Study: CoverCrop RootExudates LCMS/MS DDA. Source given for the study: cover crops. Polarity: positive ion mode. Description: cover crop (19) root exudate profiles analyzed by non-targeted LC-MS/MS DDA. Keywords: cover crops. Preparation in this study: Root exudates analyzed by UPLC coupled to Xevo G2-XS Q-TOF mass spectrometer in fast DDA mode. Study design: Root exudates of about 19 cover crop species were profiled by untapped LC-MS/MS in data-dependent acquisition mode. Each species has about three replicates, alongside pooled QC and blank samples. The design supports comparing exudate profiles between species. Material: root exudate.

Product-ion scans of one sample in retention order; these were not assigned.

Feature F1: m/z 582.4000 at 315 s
114.0914 (60.1)
114.0978 (45.0)
228.1609 (100.0)
228.1746 (61.2)
324.7568 (98.0)
331.7477 (83.2)
341.2449 (47.6)
381.7957 (73.9)
388.7930 (62.4)
396.8054 (50.0)
437.8371 (67.9)
444.8391 (50.6)
453.8361 (75.6)
458.7227 (61.8)
501.3841 (48.0)
510.3750 (97.7)
510.3961 (64.3)
510.8783 (47.2)
517.3741 (60.8)
566.4403 (65.2)
573.8960 (49.1)
582.4017 (51.2)

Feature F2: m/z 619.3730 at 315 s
87.0441 (4.6)
89.0597 (31.7)
99.0796 (9.4)
99.0879 (4.7)
131.0732 (8.1)
133.0862 (100.0)
143.1055 (4.2)
143.1118 (4.6)
177.1102 (26.6)
177.1233 (4.3)
196.1220 (3.2)
221.1332 (5.7)
231.1605 (4.6)
283.1737 (6.7)
283.1879 (5.1)
327.2030 (3.6)
388.2029 (3.9)
404.1368 (3.9)
446.8411 (3.7)
448.1374 (3.3)
458.0927 (4.5)
602.1420 (3.8)

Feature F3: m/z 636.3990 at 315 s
89.0614 (28.5)
99.0803 (4.8)
133.0867 (100.0)
134.0898 (4.8)
143.1019 (5.7)
177.1126 (62.3)
195.1229 (7.6)
208.0975 (4.7)
221.1371 (14.9)
231.1561 (7.8)
231.1674 (5.1)
260.1705 (4.7)
269.0979 (5.4)
275.1881 (8.7)
283.1758 (9.0)
319.2057 (8.3)
430.2096 (5.2)
601.3883 (5.7)
619.3170 (9.7)
619.3893 (82.5)
620.3980 (28.8)
636.4073 (4.6)

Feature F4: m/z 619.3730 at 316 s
81.0731 (7.5)
89.0567 (34.5)
89.0634 (61.3)
99.0809 (15.1)
131.0725 (8.6)
133.0820 (65.5)
133.0896 (100.0)
143.1061 (9.0)
175.0995 (15.4)
177.1033 (15.8)
177.1147 (43.5)
239.1490 (18.8)
265.1161 (9.6)
275.1935 (7.8)
292.0932 (19.6)
292.1088 (9.2)
314.1632 (9.5)
327.1961 (14.1)
373.1287 (11.4)
406.2492 (8.3)
599.2261 (10.7)
619.3696 (10.6)

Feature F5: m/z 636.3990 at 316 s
89.0596 (18.2)
89.0660 (8.6)
133.0878 (100.0)
141.0956 (7.3)
143.1118 (7.4)
177.1117 (32.6)
177.1198 (7.5)
187.1372 (9.1)
221.1345 (12.3)
231.1623 (11.8)
239.1492 (5.7)
239.1625 (6.9)
265.1709 (5.5)
292.0938 (12.6)
371.2429 (6.1)
389.1937 (5.7)
518.3312 (5.4)
535.6100 (7.3)
601.3875 (10.6)
619.2941 (6.2)
619.3911 (76.3)
620.3958 (38.9)

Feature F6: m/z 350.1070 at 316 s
94.0777 (29.9)
114.0947 (88.0)
138.0173 (29.1)
148.1260 (73.8)
149.0236 (33.6)
151.0759 (29.9)
153.0573 (35.1)
186.0925 (35.8)
221.1094 (38.6)
223.0930 (31.3)
223.1805 (100.0)
227.1685 (41.0)
233.1444 (32.8)
245.1044 (33.6)
252.0813 (31.3)
258.1174 (35.1)
268.1695 (33.6)
269.1571 (30.6)
269.1723 (46.7)
293.1338 (27.6)
332.1907 (37.3)
332.2031 (62.1)

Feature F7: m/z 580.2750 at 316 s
87.0407 (4.4)
89.0606 (35.6)
133.0859 (100.0)
149.0204 (9.0)
177.1108 (16.6)
177.1185 (11.7)
178.1123 (6.1)
193.0459 (32.0)
193.0593 (13.7)
201.0531 (4.4)
221.1319 (4.6)
221.1412 (6.5)
237.0782 (7.7)
263.0898 (7.4)
265.1097 (5.5)
281.1024 (14.3)
369.1568 (8.4)
415.2538 (13.1)
416.2835 (5.3)
433.2458 (7.5)
465.2428 (4.3)
523.1418 (4.4)

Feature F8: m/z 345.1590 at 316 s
77.0445 (1.5)
110.1160 (3.7)
111.0503 (1.7)
114.0892 (4.4)
129.0709 (2.9)
149.1090 (1.6)
165.0093 (1.4)
175.9894 (1.4)
181.0579 (4.2)
181.0682 (3.0)
187.1234 (1.5)
239.1460 (1.7)
245.1735 (2.4)
246.1388 (2.1)
263.1431 (1.9)
264.0979 (4.2)
273.1685 (100.0)
274.1687 (13.6)
274.1784 (4.0)
284.0593 (1.7)
317.0955 (3.4)
330.0880 (1.4)

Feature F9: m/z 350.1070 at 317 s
100.0861 (57.6)
114.0862 (75.3)
114.0933 (44.5)
124.0677 (48.1)
143.0828 (41.5)
149.0233 (84.0)
152.1084 (58.5)
191.0371 (51.0)
191.1305 (64.1)
193.0229 (46.2)
207.0663 (42.4)
212.1364 (95.3)
223.1738 (86.8)
223.1868 (47.9)
228.1762 (49.0)
249.1555 (49.0)
252.1417 (45.3)
253.1103 (57.5)
268.1323 (100.0)
286.1060 (57.6)
293.1418 (64.2)
332.1634 (47.1)

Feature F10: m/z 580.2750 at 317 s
87.0509 (4.7)
89.0588 (37.7)
89.0680 (6.1)
133.0868 (100.0)
134.0907 (4.5)
139.0755 (4.2)
149.0251 (18.0)
149.0321 (4.7)
177.1109 (15.8)
177.1212 (9.3)
178.1157 (4.1)
193.0496 (19.1)
194.0583 (5.4)
221.1325 (4.7)
237.0745 (6.0)
281.1008 (11.6)
309.1632 (3.9)
325.1303 (11.0)
369.1623 (4.0)
413.1793 (4.9)
415.2598 (25.5)
501.2340 (4.7)

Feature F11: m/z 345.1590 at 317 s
93.0702 (2.8)
112.1130 (2.1)
114.0886 (4.8)
117.1494 (3.7)
131.0554 (3.5)
141.1246 (3.8)
149.0280 (3.3)
170.1189 (2.9)
181.0636 (4.3)
185.0626 (1.9)
186.0486 (2.0)
186.0594 (2.9)
246.0949 (2.0)
258.1585 (2.2)
263.1401 (6.5)
264.1024 (3.5)
264.1449 (2.2)
273.1663 (100.0)
274.1728 (21.2)
274.1899 (3.1)
327.0576 (2.7)
345.1580 (4.2)

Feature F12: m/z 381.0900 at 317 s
59.0542 (1.0)
85.0338 (1.2)
89.0254 (1.0)
99.0098 (5.4)
121.0333 (2.3)
149.0230 (100.0)
150.0210 (2.7)
150.0296 (3.8)
157.0512 (5.8)
189.0557 (12.7)
190.0560 (1.5)
207.0647 (36.9)
207.1042 (1.2)
208.0700 (2.3)
247.0932 (1.1)
249.1424 (2.0)
265.0339 (2.3)
266.0438 (1.1)

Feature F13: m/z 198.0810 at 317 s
70.0308 (15.9)
70.0360 (14.5)
72.9885 (7.3)
79.0546 (6.0)
80.0124 (17.6)
83.0861 (8.4)
98.0213 (100.0)
98.0271 (57.0)
99.0043 (20.1)
99.0103 (31.9)
111.0457 (7.5)
115.0541 (7.3)
116.9718 (6.0)
127.0510 (7.3)
128.0613 (19.8)
140.0520 (6.2)
142.0717 (6.2)
143.0912 (9.1)
153.0638 (12.3)
157.1034 (7.1)
165.0719 (11.5)
180.0855 (9.7)

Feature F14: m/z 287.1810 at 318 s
78.0321 (9.9)
78.0399 (3.9)
83.0862 (4.8)
95.0862 (2.9)
106.0292 (51.1)
107.0290 (2.8)
116.0370 (3.8)
121.0387 (3.4)
123.0555 (100.0)
124.0622 (4.5)
137.0635 (2.8)
149.0235 (3.8)
160.1168 (3.0)
165.1924 (3.3)
167.0768 (3.3)
170.1157 (4.3)
182.9848 (4.4)
205.1032 (2.9)
205.1172 (3.1)
205.1342 (22.2)
230.0813 (2.9)
230.0914 (6.1)

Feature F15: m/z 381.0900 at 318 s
85.0319 (1.1)
91.0608 (1.1)
99.0079 (3.9)
99.0127 (1.7)
112.1137 (1.1)
121.0271 (2.1)
129.0528 (2.4)
129.0633 (2.6)
149.0238 (100.0)
150.0308 (11.1)
157.0482 (6.8)
157.0600 (1.4)
189.0541 (15.5)
189.0636 (3.9)
190.0588 (1.8)
207.0652 (31.1)
208.0685 (4.1)
247.0975 (2.7)
277.0760 (2.7)
282.1454 (1.2)
300.1329 (3.0)

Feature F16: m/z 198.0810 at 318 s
70.0284 (12.5)
71.0308 (5.8)
77.0357 (5.3)
80.0124 (8.0)
83.0852 (15.8)
91.0533 (9.6)
98.0246 (100.0)
99.0079 (32.5)
100.0098 (5.1)
108.0204 (5.6)
115.0504 (8.5)
120.9548 (9.4)
127.0467 (6.5)
128.0585 (8.5)
128.0671 (5.3)
155.0621 (9.8)
165.0785 (5.8)
173.0310 (9.6)
179.0800 (8.9)
180.1012 (5.3)
182.0882 (15.1)
183.1047 (9.4)

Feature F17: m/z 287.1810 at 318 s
78.0324 (16.3)
91.0548 (10.7)
98.9840 (13.8)
105.0426 (9.3)
106.0288 (82.9)
106.0345 (23.5)
123.0543 (100.0)
123.0628 (25.1)
124.0536 (15.7)
132.9744 (11.2)
149.0217 (15.9)
173.0895 (9.0)
183.1822 (9.3)
185.1224 (15.2)
205.1293 (18.7)
205.1394 (28.8)
206.1368 (10.5)
206.1688 (15.0)
217.0086 (13.3)
230.0942 (19.5)
245.1194 (12.3)
246.1067 (9.3)

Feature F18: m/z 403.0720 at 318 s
140.1532 (5.5)
149.0237 (100.0)
150.0252 (5.6)
157.0495 (17.1)
197.0386 (14.8)
197.0464 (9.4)
207.0659 (47.0)
215.0929 (7.0)
229.0466 (11.9)
254.2100 (10.8)
255.0773 (14.4)
255.0891 (27.4)
256.0867 (5.8)
257.1335 (5.2)
265.1074 (11.6)
285.1229 (6.6)
303.0997 (5.3)
303.1343 (11.1)
303.1482 (5.3)
320.0894 (6.5)
321.0936 (11.8)
321.1457 (9.1)

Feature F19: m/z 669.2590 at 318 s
149.0242 (38.6)
170.1319 (37.8)
229.1435 (38.6)
282.1122 (35.4)
323.1367 (44.9)
340.2513 (34.6)
392.0351 (37.0)
503.1959 (35.4)
516.2982 (47.2)
521.2602 (100.0)
525.1709 (87.4)
575.1671 (44.9)
575.2149 (59.0)
596.2532 (52.0)
596.2776 (46.4)
598.4487 (46.4)
605.2470 (36.2)
628.1617 (36.2)
634.4302 (47.2)
638.4500 (37.8)
651.2702 (46.4)
652.2515 (34.6)

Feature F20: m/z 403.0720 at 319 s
114.0934 (8.0)
149.0230 (100.0)
150.0283 (12.9)
157.0490 (9.8)
157.0589 (7.5)
189.0584 (14.5)
197.0406 (17.8)
197.0511 (7.8)
207.0652 (44.3)
208.0696 (10.0)
215.0936 (11.4)
229.0515 (9.7)
254.2086 (8.2)
255.0843 (59.2)
257.1276 (7.7)
265.1123 (23.4)
283.1831 (9.5)
285.1217 (13.4)
303.1300 (9.5)
303.1434 (15.2)
321.1006 (19.7)
321.1349 (9.2)

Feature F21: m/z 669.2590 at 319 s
150.0914 (4.7)
213.0132 (4.8)
264.0912 (5.1)
281.1117 (7.3)
314.1231 (4.7)
369.2836 (5.2)
383.2458 (4.7)
418.3609 (5.5)
445.0709 (9.2)
489.2405 (4.5)
531.7828 (4.5)
541.2142 (4.8)
541.3961 (4.5)
565.6187 (4.5)
581.6625 (5.8)
583.7753 (5.6)
589.3223 (11.0)
608.3411 (4.9)
611.3368 (4.7)
631.3060 (10.3)
651.9072 (6.3)
669.2678 (100.0)

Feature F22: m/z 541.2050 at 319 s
114.0917 (100.0)
210.1471 (18.2)
210.1557 (21.2)
228.1546 (26.6)
229.1635 (20.0)
241.1547 (46.0)
265.1068 (17.5)
266.2076 (41.5)
284.2152 (16.2)
285.1258 (27.0)
301.2605 (47.4)
323.2341 (28.8)
341.2459 (76.0)
357.2859 (17.2)
411.2812 (17.7)
411.2987 (25.1)
414.3299 (32.9)
440.2831 (18.5)
523.3864 (37.1)
524.3619 (29.8)
524.3839 (29.8)
524.3990 (18.2)

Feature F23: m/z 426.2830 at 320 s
112.1120 (19.7)
112.1175 (32.1)
114.0901 (100.0)
114.0976 (38.7)
162.1325 (35.5)
164.0445 (21.7)
207.0619 (17.1)
207.0706 (21.2)
213.1964 (22.6)
228.1545 (19.4)
228.1677 (16.7)
256.1451 (18.3)
268.2173 (18.7)
273.0884 (20.2)
277.2272 (17.6)
292.9027 (18.3)
322.2375 (18.7)
322.2476 (19.3)
324.7547 (18.3)
340.2659 (19.3)
341.2415 (20.4)
426.2773 (19.3)

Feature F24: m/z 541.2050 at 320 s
114.0902 (100.0)
114.0984 (51.1)
193.1078 (21.9)
209.1739 (24.6)
210.1519 (70.4)
228.1692 (28.5)
241.1548 (69.6)
266.2097 (45.1)
266.2224 (37.3)
283.2363 (22.7)
284.2226 (31.9)
340.2634 (62.0)
341.2405 (43.1)
357.2892 (22.7)
411.2732 (24.8)
411.2917 (68.3)
427.3764 (25.0)
523.3782 (48.5)
523.3999 (70.3)
524.3757 (47.3)
524.3932 (34.5)
541.2037 (63.0)

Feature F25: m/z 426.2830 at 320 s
100.1158 (50.2)
114.0897 (100.0)
114.0972 (47.7)
115.0965 (31.7)
149.0334 (19.5)
155.1333 (32.8)
196.1698 (22.8)
207.0640 (16.0)
209.1626 (31.7)
210.1486 (33.6)
227.1792 (14.6)
228.1582 (28.2)
253.1795 (14.5)
254.9219 (17.3)
266.1479 (18.0)
268.2130 (19.5)
268.2241 (20.0)
279.1223 (26.6)
324.7547 (15.0)
329.1497 (18.1)
344.1424 (14.7)
381.1404 (19.3)

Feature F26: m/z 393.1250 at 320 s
114.0893 (7.2)
169.0500 (7.4)
173.0485 (6.9)
215.0542 (86.9)
219.0979 (24.5)
219.1117 (13.8)
230.0789 (6.3)
231.0927 (10.0)
245.1261 (10.4)
245.1428 (14.5)
273.0950 (100.0)
274.0957 (11.3)
277.1486 (11.5)
289.1022 (10.1)
294.1268 (6.4)
312.1261 (13.9)
327.2024 (8.7)
335.1058 (32.3)
335.1182 (31.3)
347.1731 (11.8)
347.1842 (7.1)
375.2257 (7.2)

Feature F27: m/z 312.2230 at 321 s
84.0447 (4.1)
95.0875 (3.4)
97.0646 (2.7)
137.0928 (4.3)
149.0695 (4.9)
159.1141 (2.9)
176.1429 (4.7)
189.0147 (3.3)
194.1538 (100.0)
195.1572 (9.5)
212.0745 (3.0)
212.1300 (3.2)
212.1592 (16.0)
212.1702 (10.6)
212.1794 (4.0)
213.1029 (5.5)
213.1616 (2.7)
229.1114 (2.9)
246.1077 (3.0)
254.0980 (2.8)
284.2216 (2.8)
294.1365 (2.9)

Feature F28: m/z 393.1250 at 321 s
100.1106 (9.0)
148.0441 (9.5)
149.0233 (19.1)
161.0285 (8.4)
182.0762 (8.8)
201.0804 (8.1)
210.1459 (8.6)
215.0535 (76.2)
217.1742 (6.8)
219.0965 (11.7)
231.0925 (10.9)
245.1296 (23.7)
245.1483 (16.5)
246.1493 (11.9)
273.0933 (100.0)
273.1067 (35.7)
277.1429 (21.3)
280.2212 (7.0)
289.1026 (34.9)
289.1345 (20.3)
335.1086 (68.0)
347.1766 (32.2)

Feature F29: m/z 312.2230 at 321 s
91.0569 (7.1)
109.0673 (7.1)
117.0742 (6.9)
130.0475 (6.0)
131.0989 (9.6)
137.0692 (5.5)
141.0716 (6.8)
149.0706 (9.3)
149.1015 (9.7)
176.1428 (5.7)
185.1135 (7.7)
189.0040 (11.3)
194.1539 (100.0)
195.1587 (24.6)
210.1043 (7.6)
212.1628 (34.9)
213.1106 (7.7)
213.1686 (14.6)
230.1590 (10.4)
256.0696 (8.3)
269.0527 (5.5)
277.1346 (7.4)

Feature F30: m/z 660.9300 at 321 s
103.0442 (91.2)
207.0603 (82.3)
643.3228 (100.0)

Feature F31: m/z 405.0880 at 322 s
100.1117 (2.6)
101.0288 (7.4)
114.0908 (5.9)
121.0712 (2.6)
141.0708 (3.1)
149.0264 (28.6)
159.0649 (12.4)
207.0640 (9.5)
208.0715 (2.5)
222.1585 (3.2)
247.0601 (100.0)
248.0643 (3.2)
265.1117 (36.3)
266.1095 (4.8)
305.1032 (8.4)
305.1863 (2.6)
306.1696 (3.4)
323.2295 (2.5)
324.1150 (3.1)
340.2810 (2.8)
359.1916 (3.7)
388.2168 (3.9)

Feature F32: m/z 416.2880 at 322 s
112.1158 (32.1)
114.0887 (56.3)
114.0980 (68.4)
207.0676 (100.0)
213.1551 (37.8)
219.1045 (38.4)
239.1754 (30.9)
257.1931 (27.3)
270.1382 (46.3)
304.2320 (32.5)
316.1462 (27.7)
333.1595 (30.9)
334.1587 (33.6)
334.2047 (27.2)
334.2479 (30.4)
335.1078 (26.1)
335.1890 (30.9)
363.1623 (27.2)
370.1780 (34.5)
386.3024 (59.8)
386.3194 (59.0)
398.2408 (29.8)

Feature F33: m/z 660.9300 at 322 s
177.1055 (72.2)
334.1708 (75.0)
441.3789 (93.3)
452.1336 (76.0)
505.1476 (100.0)
639.6957 (65.4)
644.4047 (61.9)

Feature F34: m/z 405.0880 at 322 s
99.0406 (4.4)
101.0250 (15.4)
141.0534 (4.1)
141.0623 (3.1)
149.0263 (26.1)
159.0637 (9.1)
159.0728 (11.5)
160.0770 (3.1)
207.0634 (16.9)
207.0743 (6.7)
229.0509 (4.0)
236.0006 (3.2)
247.0588 (100.0)
248.0576 (6.8)
257.0947 (6.1)
257.1107 (3.3)
265.1076 (33.3)
266.1070 (5.4)
279.1390 (3.2)
287.0917 (6.9)
305.0995 (9.4)
306.1953 (2.9)

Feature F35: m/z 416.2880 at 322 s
112.1124 (35.2)
138.1312 (38.2)
145.1003 (30.9)
149.0606 (34.5)
164.0409 (33.3)
173.0624 (31.5)
189.0588 (31.5)
199.0831 (41.8)
203.0804 (40.6)
207.0585 (32.9)
207.1778 (35.2)
237.0614 (34.0)
243.1424 (38.8)
265.1087 (48.5)
265.2329 (31.5)
291.0810 (44.3)
314.1249 (40.6)
354.1704 (33.3)
386.3073 (100.0)
398.1909 (31.5)
401.1404 (31.5)
416.2852 (57.9)

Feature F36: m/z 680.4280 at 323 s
87.0481 (6.2)
89.0599 (28.0)
99.0836 (4.8)
113.0952 (9.5)
133.0839 (35.6)
133.0923 (21.9)
143.1080 (7.8)
175.0981 (6.2)
177.1096 (22.5)
177.1178 (7.7)
187.1344 (6.3)
221.1366 (8.6)
239.1481 (5.7)
265.1787 (5.6)
283.1754 (9.6)
323.1956 (5.0)
327.1997 (6.2)
552.9197 (4.5)
645.4034 (5.8)
663.3369 (8.3)
663.4132 (100.0)
664.4191 (41.8)

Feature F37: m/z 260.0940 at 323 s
77.0404 (9.7)
105.0751 (17.3)
107.0542 (12.1)
129.0715 (100.0)
131.0760 (16.2)
131.0879 (96.5)
131.0960 (29.0)
133.0638 (10.3)
133.0706 (15.0)
133.1108 (14.8)
148.0827 (14.6)
157.0687 (9.7)
159.1039 (11.1)
161.1361 (9.5)
164.0639 (12.1)
174.0841 (11.1)
178.1403 (15.0)
185.0582 (10.9)
186.1309 (13.8)
187.0213 (8.4)
190.0636 (9.2)
199.0821 (11.5)

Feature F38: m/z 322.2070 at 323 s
79.0590 (17.7)
105.0680 (13.4)
112.1055 (17.5)
112.1129 (47.6)
113.0630 (25.0)
135.1171 (12.5)
138.0588 (16.6)
145.0307 (12.7)
149.0213 (28.9)
157.1005 (13.4)
177.0950 (19.1)
204.0699 (13.9)
204.1378 (12.7)
205.0906 (12.3)
205.1231 (13.2)
222.1499 (17.3)
223.1320 (100.0)
224.1344 (14.9)
240.1062 (24.3)
240.1608 (32.0)
241.1652 (13.0)
243.0684 (12.5)

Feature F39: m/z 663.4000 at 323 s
79.0607 (7.2)
87.0511 (9.9)
89.0595 (40.4)
99.0806 (12.8)
133.0863 (100.0)
133.0960 (13.5)
143.1050 (13.8)
145.1026 (6.1)
177.1100 (41.2)
177.1188 (16.6)
178.1136 (7.2)
180.1412 (8.0)
187.1325 (6.1)
188.0946 (11.4)
207.0643 (7.8)
239.1547 (9.6)
363.2448 (8.9)
382.1583 (6.2)
483.2160 (8.9)
557.3623 (7.0)
641.3219 (6.5)
655.4434 (11.4)

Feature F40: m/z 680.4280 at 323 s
87.0449 (5.2)
89.0599 (13.5)
99.0896 (5.8)
133.0871 (85.4)
177.1104 (38.1)
187.1323 (5.5)
219.0798 (5.4)
221.1345 (6.8)
231.1601 (9.7)
239.1462 (6.2)
239.1575 (5.1)
283.1745 (11.3)
328.1967 (5.1)
337.1580 (5.5)
413.3702 (5.7)
425.2715 (5.9)
610.1724 (5.8)
663.3351 (5.1)
663.4153 (100.0)
664.4177 (35.2)
664.4454 (7.7)
680.4294 (19.8)

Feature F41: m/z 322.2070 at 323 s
111.0821 (7.6)
112.1116 (100.0)
113.0609 (20.6)
120.0843 (8.4)
135.0815 (10.2)
145.0614 (10.6)
149.0245 (37.1)
152.0843 (10.7)
163.1214 (42.2)
165.0616 (7.4)
201.0790 (8.4)
204.0674 (8.9)
205.1303 (13.9)
223.1329 (25.6)
224.1359 (11.7)
240.1036 (10.4)
240.1606 (15.5)
241.0987 (7.5)
263.1449 (17.5)
279.1642 (8.2)
304.1687 (12.3)
305.2737 (8.6)

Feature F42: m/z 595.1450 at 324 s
147.0589 (14.0)
149.0233 (55.3)
179.0283 (15.8)
179.0381 (21.2)
207.0648 (53.6)
229.0512 (100.0)
230.0503 (27.7)
265.1093 (40.8)
275.1345 (17.7)
363.0902 (16.8)
381.1186 (39.9)
403.0953 (15.7)
421.0966 (17.4)
421.1149 (29.0)
453.1238 (12.5)
470.7606 (15.7)
479.1624 (38.8)
535.8585 (33.6)
551.1697 (20.2)
552.2104 (13.4)
577.2360 (22.2)
577.3104 (31.3)

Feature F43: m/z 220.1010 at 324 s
55.9401 (5.5)
67.0519 (5.2)
77.0376 (4.7)
92.0503 (5.3)
110.0591 (100.0)
110.0665 (35.0)
111.0680 (4.2)
115.0520 (6.4)
119.0477 (7.3)
121.0686 (5.3)
138.0533 (7.7)
150.1326 (5.7)
178.0822 (6.3)
179.1018 (4.9)
193.0681 (7.8)
193.1311 (6.2)
194.0823 (5.3)
202.0704 (4.2)
203.1573 (4.5)
204.0804 (7.8)
218.0888 (5.3)
220.1021 (5.2)

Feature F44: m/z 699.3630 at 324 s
545.1982 (100.0)

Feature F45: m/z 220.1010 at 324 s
91.0591 (13.6)
96.0845 (7.5)
97.0007 (6.6)
110.0554 (31.3)
110.0640 (100.0)
117.0732 (9.4)
120.0479 (6.6)
131.0654 (10.0)
132.9570 (7.5)
133.1019 (9.1)
136.0612 (8.3)
143.0746 (6.9)
143.0843 (16.1)
150.0276 (9.1)
151.0271 (6.9)
160.0992 (13.6)
174.0562 (7.8)
178.0815 (8.6)
180.0475 (10.2)
189.0763 (13.6)
191.0813 (20.1)
194.0753 (6.9)

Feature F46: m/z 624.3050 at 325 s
89.0571 (8.4)
89.0645 (20.1)
133.0863 (100.0)
144.1202 (14.2)
149.0309 (19.0)
177.1096 (14.3)
177.1227 (37.6)
193.0501 (8.5)
193.0593 (15.9)
221.1391 (9.4)
223.1143 (8.3)
237.0833 (15.9)
310.1908 (10.4)
325.1432 (9.2)
361.6788 (10.2)
415.2588 (8.9)
457.2075 (9.0)
459.2755 (18.7)
589.2789 (16.4)
615.3163 (9.4)
616.4399 (9.9)
624.3114 (22.8)

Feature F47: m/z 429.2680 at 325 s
100.1133 (3.2)
114.0922 (100.0)
115.0979 (3.9)
118.0801 (2.4)
132.1005 (3.4)
149.0213 (2.6)
158.0631 (2.3)
207.0684 (4.0)
228.1631 (38.5)
229.1606 (2.6)
245.1839 (3.2)
247.0646 (3.4)
267.1407 (2.4)
279.1967 (3.9)
279.2074 (10.6)
280.2040 (3.2)
287.0084 (2.4)
297.2101 (2.4)
323.2205 (2.5)
325.0401 (2.3)
330.0745 (3.2)
371.1168 (2.5)

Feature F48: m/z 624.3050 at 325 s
89.0617 (45.5)
133.0854 (100.0)
133.0914 (28.8)
149.0294 (25.5)
159.1009 (20.8)
164.1132 (35.7)
178.1247 (21.6)
193.0512 (48.0)
207.0670 (26.0)
246.1801 (37.7)
265.1076 (42.4)
341.2416 (20.8)
365.0471 (29.9)
371.2384 (26.0)
442.8348 (23.4)
459.2878 (50.4)
526.1529 (31.6)
553.4133 (20.8)
582.2929 (23.8)
606.2668 (36.9)
616.4616 (35.5)
624.3065 (85.2)

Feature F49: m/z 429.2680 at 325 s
85.0481 (4.7)
86.0337 (5.1)
114.0925 (100.0)
161.0995 (5.9)
166.1264 (6.1)
178.0582 (4.9)
185.0899 (5.0)
207.0688 (5.9)
228.1598 (42.6)
245.1830 (7.4)
245.1990 (10.9)
248.0849 (5.0)
260.1325 (5.0)
279.2133 (5.6)
298.2105 (9.3)
330.0758 (5.0)
330.1392 (5.3)
331.2413 (8.1)
347.0439 (5.4)
347.2323 (5.0)
348.0889 (6.5)
383.1773 (10.4)

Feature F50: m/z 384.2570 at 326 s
100.1095 (18.1)
100.1177 (8.1)
109.0720 (8.2)
113.1123 (8.1)
114.0906 (100.0)
114.0974 (33.6)
121.1011 (7.9)
126.1093 (6.6)
132.1080 (6.6)
148.1250 (28.1)
155.1290 (9.1)
162.1264 (11.2)
196.1604 (6.8)
196.1725 (22.8)
209.1706 (6.3)
213.1966 (19.7)
220.1843 (11.4)
228.1569 (8.3)
309.0775 (6.6)
322.2592 (7.5)
340.2615 (7.6)
384.2580 (11.2)

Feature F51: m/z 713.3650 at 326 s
187.0712 (1.8)
207.0741 (3.7)
260.1404 (2.4)
283.1284 (1.8)
341.1841 (2.0)
375.2277 (1.5)
391.1434 (1.6)
394.1971 (2.3)
434.0401 (1.5)
434.1564 (1.5)
471.1135 (2.1)
490.2131 (2.2)
565.2968 (1.8)
573.7551 (1.7)
612.2227 (2.5)
650.2302 (1.5)
660.1693 (1.5)
689.7721 (2.0)
695.1962 (2.5)
695.2654 (1.6)
696.3482 (2.4)
713.3559 (100.0)

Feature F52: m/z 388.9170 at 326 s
110.1024 (9.5)
114.0923 (100.0)
139.0412 (7.4)
148.1324 (7.6)
149.0244 (10.5)
155.1254 (8.9)
155.1331 (12.7)
166.0923 (9.8)
196.1702 (10.3)
209.1614 (12.6)
210.1410 (8.4)
213.1899 (7.6)
215.1051 (15.4)
220.1864 (13.2)
268.2184 (22.4)
307.1096 (7.8)
317.1906 (38.0)
318.1915 (10.5)
322.2536 (8.4)
326.2854 (10.1)
341.2599 (7.6)
349.1624 (8.3)

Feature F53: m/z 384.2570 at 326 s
100.1144 (10.5)
111.0539 (5.1)
114.0922 (100.0)
121.1022 (6.9)
148.1209 (5.6)
155.1264 (6.4)
155.1354 (13.8)
161.0611 (5.4)
164.1519 (4.8)
166.1239 (6.3)
182.1591 (7.2)
196.1742 (30.2)
210.1470 (10.2)
213.1904 (7.8)
213.1997 (8.5)
213.2100 (11.6)
227.1805 (5.5)
228.1682 (4.8)
279.2122 (5.1)
302.0990 (5.2)
303.1737 (9.2)
322.2485 (6.8)

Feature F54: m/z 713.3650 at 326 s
136.0698 (1.3)
149.1401 (1.2)
208.0798 (1.4)
373.2131 (1.0)
391.2163 (1.0)
439.3348 (1.1)
521.3251 (1.2)
554.2197 (1.0)
612.1924 (1.3)
616.7454 (1.1)
636.1259 (1.1)
640.2591 (1.5)
646.3336 (2.2)
658.8201 (1.2)
671.2336 (1.1)
696.2425 (1.3)
702.9935 (2.3)
704.3198 (1.4)
704.8141 (1.1)
706.0096 (1.6)
706.3611 (1.3)
713.3690 (100.0)

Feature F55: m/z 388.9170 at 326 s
96.0838 (9.7)
100.1133 (9.9)
114.0931 (100.0)
115.0936 (8.6)
115.1021 (14.3)
148.1264 (9.4)
155.1304 (11.4)
157.0486 (8.5)
159.0888 (9.9)
182.1507 (13.6)
182.1671 (12.2)
209.1620 (16.9)
213.1971 (15.8)
215.0799 (8.6)
215.0909 (15.1)
220.1898 (9.1)
227.1742 (8.5)
268.2132 (14.6)
317.1887 (24.1)
326.2729 (9.8)
326.2828 (8.6)
340.2653 (15.0)

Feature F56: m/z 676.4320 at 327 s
133.0871 (100.0)

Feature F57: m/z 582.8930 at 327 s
114.0928 (78.4)
207.0748 (29.3)
210.1478 (26.1)
228.1608 (51.8)
324.7586 (58.2)
331.7492 (28.1)
341.2422 (50.6)
342.2431 (24.2)
381.2999 (33.2)
388.2946 (28.8)
397.2860 (25.4)
453.8297 (33.8)
454.3274 (23.9)
454.3442 (38.8)
501.8805 (27.0)
510.3763 (100.0)
510.8727 (37.6)
510.8892 (80.9)
567.4166 (22.9)
573.9028 (26.8)
574.4096 (28.6)
582.8945 (23.2)

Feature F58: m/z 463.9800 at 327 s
114.0913 (100.0)
155.1307 (21.5)
157.0529 (17.4)
196.1674 (15.7)
207.0677 (20.6)
210.1520 (69.1)
213.1977 (37.7)
251.0979 (28.7)
266.1278 (17.4)
268.2104 (31.1)
268.2242 (24.4)
276.7237 (15.9)
316.9698 (18.4)
322.2580 (15.9)
323.2314 (17.8)
333.2683 (15.8)
353.2344 (15.9)
365.1696 (15.5)
435.3568 (23.0)
439.3643 (17.5)
439.3828 (15.6)
446.3452 (20.8)

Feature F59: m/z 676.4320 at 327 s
676.3094 (0.7)
676.4609 (100.0)

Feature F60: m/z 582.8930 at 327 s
114.0886 (38.2)
114.0958 (30.3)
210.1490 (53.3)
228.1626 (30.4)
267.7238 (31.1)
324.7551 (44.9)
336.2393 (29.2)
340.2568 (41.6)
340.7499 (48.9)
341.2394 (85.8)
341.2524 (73.0)
358.2846 (29.9)
381.3011 (42.8)
388.2898 (41.0)
389.8091 (31.6)
397.2924 (61.1)
437.8421 (36.8)
453.8487 (32.7)
510.3779 (75.9)
510.8770 (100.0)
517.3647 (48.4)
573.9045 (38.3)

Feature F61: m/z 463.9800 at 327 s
114.0919 (100.0)
149.0246 (21.0)
155.1265 (16.2)
155.1363 (12.3)
196.1703 (21.2)
207.0652 (13.5)
208.0677 (19.0)
209.1650 (18.3)
210.1561 (17.5)
213.1905 (14.7)
213.2014 (23.0)
251.0916 (16.6)
268.2138 (59.4)
276.7254 (14.8)
297.9135 (13.3)
323.2397 (23.7)
326.2757 (17.5)
347.1053 (16.5)
419.2139 (12.1)
435.3314 (20.6)
446.2534 (12.9)
447.2521 (15.2)

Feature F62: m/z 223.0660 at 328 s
91.0542 (21.4)
97.9712 (17.8)
99.0566 (8.8)
111.0409 (28.0)
111.0482 (53.1)
115.0575 (23.7)
115.0649 (12.1)
135.0797 (8.3)
140.0235 (8.3)
145.0665 (12.2)
147.0056 (38.5)
149.0598 (8.8)
151.0592 (12.4)
163.0799 (15.7)
165.0181 (30.4)
165.0247 (23.0)
177.0974 (9.5)
180.0787 (9.5)
181.0864 (100.0)
207.1110 (9.3)
209.0900 (12.8)
209.1185 (19.2)

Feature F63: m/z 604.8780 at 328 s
112.1089 (39.0)
149.0327 (73.3)
152.1088 (35.8)
205.0831 (35.8)
205.0986 (40.8)
207.0659 (44.2)
241.1617 (35.8)
265.1037 (35.0)
331.6604 (34.1)
338.1526 (45.8)
372.6808 (45.0)
375.1250 (33.3)
494.3661 (47.5)
521.6647 (37.5)
523.9301 (33.3)
536.6456 (49.2)
541.4282 (100.0)
546.3777 (41.7)
561.2693 (34.1)
588.3464 (36.6)
596.6877 (45.8)
603.3601 (37.5)
